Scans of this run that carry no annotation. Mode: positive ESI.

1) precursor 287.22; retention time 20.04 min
107.015	2
114.997	2
120.953	2
134.936	3
159.143	3
163.070	2
172.169	2
186.989	2
191.015	2
205.091	2
213.059	3
217.097	3
223.194	2
227.166	6
228.080	5
229.013	3
231.245	3
241.163	11
242.090	4
243.138	6
244.185	2
244.971	4
249.996	2
251.220	8
252.121	2
255.261	2
269.093	100
270.048	9

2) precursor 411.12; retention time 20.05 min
175.177	4
209.051	3
237.167	5
241.187	5
253.198	4
255.160	2
265.262	24
266.052	12
269.195	3
279.214	4
283.147	32
284.232	10
291.323	3
295.227	5
303.167	5
318.710	3
337.384	6
347.289	11
348.410	3
353.316	3
365.164	18
366.305	4
375.210	11
379.002	5
382.428	3
383.139	5
392.170	15
393.058	100

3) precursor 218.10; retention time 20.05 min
95.071	3
109.048	4
119.867	5
125.922	23
138.108	12
140.040	6
144.983	3
147.030	7
158.095	7
158.947	4
159.809	7
161.949	7
163.085	3
168.004	100
171.955	9
173.110	7
174.183	8
174.967	6
176.000	16
177.006	31
185.944	63
189.167	6
190.072	20
191.065	3
200.067	87
200.955	17
202.137	3
210.199	3

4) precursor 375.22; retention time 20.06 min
189.216	3
199.150	4
202.138	3
208.240	3
228.186	3
247.099	5
248.108	4
256.203	3
287.201	7
291.060	3
297.137	3
301.329	5
311.177	12
315.275	9
317.222	3
328.290	13
329.176	14
330.066	9
330.814	3
331.353	7
332.332	6
339.109	19
347.164	5
354.705	5
356.133	13
357.082	100
357.715	4
358.233	3

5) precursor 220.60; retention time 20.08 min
106.973	4
125.951	3
132.979	3
135.034	5
146.967	3
151.006	4
159.070	3
161.003	13
162.059	16
163.029	6
164.049	13
165.086	3
174.142	19
175.022	23
176.095	9
177.148	20
177.995	27
179.152	35
184.007	8
184.904	2
188.100	3
189.233	9
192.130	29
193.172	17
201.955	65
203.097	100
204.054	30
206.070	3

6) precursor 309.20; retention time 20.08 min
145.054	3
163.050	2
188.233	2
205.994	2
220.213	2
221.148	2
222.874	3
224.976	4
235.082	4
237.128	2
243.121	2
245.219	2
247.251	4
248.799	4
251.059	3
253.081	2
255.032	2
258.843	2
263.029	22
265.143	5
273.108	12
277.184	2
279.218	2
281.142	6
281.985	3
290.229	2
291.068	100
291.950	8

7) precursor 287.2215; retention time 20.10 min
136.084	3
163.885	2
184.087	5
206.189	2
216.191	3
217.033	3
218.147	4
219.851	2
227.096	2
228.187	9
229.146	5
232.233	6
233.174	3
235.183	3
238.073	2
242.108	21
243.015	6
244.140	9
245.212	8
246.083	8
248.276	3
252.125	7
256.080	2
260.203	13
261.079	3
270.167	100
271.296	7
274.185	3

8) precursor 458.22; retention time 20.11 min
206.043	3
219.185	9
233.915	3
330.293	3
355.013	3
359.208	3
364.313	3
378.154	3
383.132	3
386.075	4
394.375	12
395.175	3
396.352	7
399.294	7
402.191	4
403.377	3
404.086	4
411.110	3
412.211	9
413.305	14
414.238	16
421.250	7
422.242	79
426.067	4
439.221	46
440.170	100
441.189	8
442.347	3

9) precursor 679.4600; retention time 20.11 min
191.118	10
268.998	11
293.172	24
329.234	19
333.071	17
385.842	13
387.080	14
393.168	12
446.899	20
505.096	15
507.198	11
525.061	31
533.106	17
551.260	23
563.613	16
582.289	10
598.604	17
603.057	11
616.087	19
619.661	17
626.264	10
630.578	15
633.845	10
635.409	62
641.409	15
643.001	50
660.969	100
661.991	40

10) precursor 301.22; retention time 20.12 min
147.124	7
171.082	4
174.215	3
185.176	3
199.154	4
203.086	6
204.887	3
213.173	9
217.245	4
223.120	3
225.108	6
227.027	8
230.154	3
231.079	5
239.185	4
241.150	21
243.219	4
245.116	3
255.094	25
256.254	8
257.050	13
258.079	4
259.228	5
264.802	6
273.181	11
274.237	6
283.156	100
284.273	5

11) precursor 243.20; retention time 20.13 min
109.060	3
144.905	3
149.153	2
155.027	3
159.208	3
168.995	7
171.983	5
172.972	4
174.913	1
183.072	3
184.014	2
187.098	2
189.224	3
193.170	2
197.087	10
198.086	8
199.057	5
200.030	6
201.163	11
201.943	4
207.192	17
211.051	2
213.026	4
215.081	19
215.980	3
217.158	3
225.096	100
226.131	6

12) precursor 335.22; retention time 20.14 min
147.138	1
151.150	2
191.083	2
193.082	2
195.179	2
203.075	1
207.053	3
219.135	3
235.070	3
237.136	2
245.101	1
249.185	1
257.254	3
263.922	2
271.111	4
275.116	5
277.313	2
281.151	2
289.204	11
290.125	1
291.196	3
292.882	2
299.148	12
303.109	3
305.108	2
307.102	3
317.129	100
318.126	3

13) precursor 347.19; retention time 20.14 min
189.214	4
200.080	3
201.236	6
215.075	4
219.041	3
220.966	2
227.107	3
233.007	4
237.156	6
259.036	2
260.966	3
263.227	2
264.178	3
267.035	3
269.198	2
273.269	4
275.048	2
283.138	6
291.014	2
301.172	27
302.070	2
302.960	4
311.074	29
315.062	4
316.853	3
319.195	4
329.032	100
330.074	11

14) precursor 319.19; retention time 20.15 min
144.901	2
188.932	2
191.079	2
192.072	2
198.981	2
207.143	3
213.216	3
219.067	3
229.147	2
231.170	4
235.238	4
240.114	2
241.053	3
245.141	2
255.246	4
259.093	9
261.095	2
265.283	4
273.087	18
274.146	4
275.134	5
277.097	3
283.160	23
287.087	3
290.936	4
296.796	2
301.013	100
302.217	8

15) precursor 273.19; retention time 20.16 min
133.122	6
153.117	5
158.938	4
162.910	3
167.107	5
179.217	3
181.994	3
184.132	3
195.968	2
198.189	3
199.216	5
201.183	3
202.149	3
203.194	5
213.125	4
215.262	3
219.183	3
227.111	11
228.071	3
229.074	12
230.167	2
231.100	9
237.175	11
241.142	6
245.209	16
255.103	100
256.123	9
259.172	3

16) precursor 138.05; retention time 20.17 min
69.917	1
82.112	6
95.066	11
95.980	100
96.926	35
110.084	27
111.082	5
119.968	37
120.958	20

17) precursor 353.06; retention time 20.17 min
225.071	1
236.999	1
247.187	1
251.068	2
253.201	1
275.299	1
276.088	3
281.123	2
282.171	2
287.220	1
288.990	2
292.276	1
293.204	3
294.184	3
297.094	3
299.267	2
306.198	3
307.163	10
308.355	2
309.072	6
316.141	2
317.038	8
321.030	5
324.302	5
334.132	11
335.050	100
336.168	3
337.282	1

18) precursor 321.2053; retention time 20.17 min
185.033	2
187.111	3
191.122	3
207.169	4
209.009	2
214.994	4
233.194	3
235.119	3
239.167	4
243.300	3
247.092	3
249.054	3
253.073	2
256.808	2
257.324	7
259.248	3
261.139	10
263.065	4
265.276	2
275.172	14
276.098	2
277.103	9
279.154	6
285.077	23
289.261	2
293.228	8
303.143	100
303.997	4

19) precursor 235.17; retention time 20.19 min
109.116	5
118.979	4
136.079	2
138.942	2
149.075	6
151.085	3
152.092	2
159.033	3
161.173	5
161.951	3
163.071	4
164.978	2
171.055	4
173.114	2
175.121	8
177.229	3
179.005	43
186.161	2
189.192	11
189.977	3
190.935	6
193.130	18
194.098	2
199.234	5
207.122	18
217.070	100
218.170	7
220.266	7

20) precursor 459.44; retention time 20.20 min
274.867	3
276.189	3
313.123	9
314.325	3
317.328	3
331.214	9
332.061	10
343.400	3
344.936	3
357.329	3
359.162	4
374.890	3
377.178	4
379.118	7
385.223	5
395.175	9
397.339	5
399.254	5
412.906	6
414.179	13
415.338	13
416.186	5
418.017	3
423.264	37
431.391	3
437.728	4
441.163	100
442.087	27

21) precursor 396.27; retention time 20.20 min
193.102	5
248.224	5
251.233	3
254.218	4
276.131	3
276.953	5
287.133	3
301.003	4
304.056	3
306.174	6
313.138	3
314.085	3
315.202	4
323.257	4
328.367	5
333.153	15
336.330	6
337.046	4
339.149	3
343.066	3
350.247	8
351.096	14
352.069	7
352.889	6
360.362	10
361.150	6
378.063	100
378.967	21

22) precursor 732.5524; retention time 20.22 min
392.345	18
416.083	2
426.281	16
463.313	18
476.531	18
485.187	21
496.533	10
523.197	9
525.093	11
549.544	4
566.849	19
588.494	14
598.333	3
635.417	2
652.117	15
660.022	6
667.876	8
670.232	12
674.182	35
678.223	16
683.296	25
687.422	22
696.293	32
705.223	17
713.662	37
714.357	100
714.947	13

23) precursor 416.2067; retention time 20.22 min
221.132	5
245.120	5
245.919	14
246.745	5
258.922	5
288.035	6
313.189	5
321.089	6
329.015	6
339.025	28
342.186	5
343.253	6
353.233	8
354.185	7
354.803	5
356.224	6
357.218	28
358.199	11
370.135	14
371.119	51
371.983	16
379.237	5
380.290	10
384.104	7
388.256	5
397.218	25
398.168	100
399.157	30

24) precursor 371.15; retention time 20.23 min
185.961	2
203.103	1
213.124	1
214.118	1
244.168	2
245.053	9
246.042	80
247.263	4
259.219	1
267.275	1
279.108	1
293.067	1
310.667	2
321.068	20
324.183	3
325.056	4
326.227	3
327.120	1
329.251	1
334.961	3
338.152	1
339.085	100
342.153	2
343.210	2
352.131	5
353.085	29
354.052	3
356.953	4

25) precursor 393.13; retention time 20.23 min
247.064	3
258.273	3
263.098	4
264.979	5
266.180	8
267.003	5
268.038	13
276.076	3
287.070	4
300.987	3
302.982	8
315.199	4
329.069	13
331.080	5
333.236	5
343.260	4
347.102	20
348.166	5
349.256	10
350.174	4
351.111	5
357.225	11
360.965	6
363.402	4
365.254	12
374.284	22
375.038	100
384.968	3

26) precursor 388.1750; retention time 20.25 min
245.215	3
245.934	2
283.285	1
321.197	6
329.167	1
338.975	20
342.275	1
343.178	2
344.285	2
352.195	6
353.062	5
355.946	2
360.095	1
369.277	2
370.132	25
370.990	100

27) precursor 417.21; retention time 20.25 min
185.153	3
204.946	4
225.091	3
246.200	6
247.296	5
249.009	3
274.254	3
283.214	3
289.210	5
290.286	3
322.199	4
331.379	3
338.887	4
342.964	4
345.331	4
353.100	14
354.022	3
358.193	9
371.150	11
372.045	14
373.251	17
380.236	7
380.994	20
385.144	7
388.986	4
398.184	13
399.146	100
400.209	11

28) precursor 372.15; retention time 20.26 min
168.900	2
191.077	2
208.056	3
213.900	5
245.041	12
246.032	100
247.169	55
272.867	4
309.079	5
312.145	3
321.163	7
322.082	14
324.945	3
326.156	8
327.279	4
328.370	4
331.227	3
335.191	3
336.301	4
339.027	60
340.115	84
341.156	4
344.101	3
353.195	28
354.050	44
355.030	8
357.182	3
358.076	5

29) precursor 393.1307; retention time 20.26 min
176.096	4
204.107	11
212.149	6
250.226	4
266.143	7
267.950	14
269.215	8
270.179	9
284.292	5
290.336	4
311.959	12
319.962	7
330.234	8
332.327	6
333.244	4
338.297	7
342.991	5
348.149	17
349.075	35
350.249	23
358.170	23
359.307	10
361.740	7
365.074	7
366.322	6
375.068	23
376.101	100
377.016	32

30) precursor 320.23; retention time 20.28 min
152.042	2
161.957	3
171.846	3
183.142	4
188.071	2
192.085	2
194.209	3
209.104	2
210.201	6
220.099	2
222.168	2
234.106	5
242.278	4
246.082	3
247.035	3
256.208	4
258.039	3
260.228	6
264.162	6
274.063	17
275.214	8
276.251	5
278.245	3
284.190	29
288.897	3
292.146	4
302.133	100
303.111	13

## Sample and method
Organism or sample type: Spheciospongia vesparium
Mass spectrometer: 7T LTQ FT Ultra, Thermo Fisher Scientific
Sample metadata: method: reverse phase LC, positive ESI, FT-ICR; setting: near-shore hard bottom reef; treatment: inhalant reef water; material: seawater dissolved organic matter extract
Dataset: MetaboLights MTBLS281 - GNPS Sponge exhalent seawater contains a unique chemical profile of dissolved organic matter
